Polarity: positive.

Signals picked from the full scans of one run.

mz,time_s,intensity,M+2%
128.952,702,3.1e1,-
110.520,702,1.1e1,-
337.269,703,2.8e1,-
579.288,703,2.7e1,-
241.885,703,2.4e1,-
138.976,703,9.1e0,-
139.989,704,5.2e1,-
261.223,704,1.8e1,-
597.317,704,1.3e1,-
354.287,704,1.2e1,-
532.350,704,1.0e1,-
101.009,704,7.0e0,-
156.986,704,1.7e1,-
142.957,705,6.3e0,-
113.015,705,2.3e1,-
117.964,706,2.1e1,-
158.003,706,1.2e1,-
184.988,706,3.0e1,-
223.990,706,1.2e1,-
159.963,706,9.2e0,-
112.961,706,9.1e0,-
112.521,707,2.2e1,-
489.256,707,1.0e1,-
333.152,707,7.1e0,-
114.014,707,7.1e0,-
241.892,708,2.4e1,-
335.262,708,2.4e1,-
125.965,708,1.2e1,-
102.093,709,1.2e1,-
313.920,709,7.1e0,-
242.880,710,8.0e0,-
110.521,710,1.4e1,-
100.014,711,1.6e1,-
184.988,711,3.7e1,-
113.015,712,2.4e1,-
163.991,712,9.1e0,-
124.958,712,9.1e0,-
128.956,712,2.9e1,-
522.290,712,2.0e1,-
579.292,713,1.5e1,-
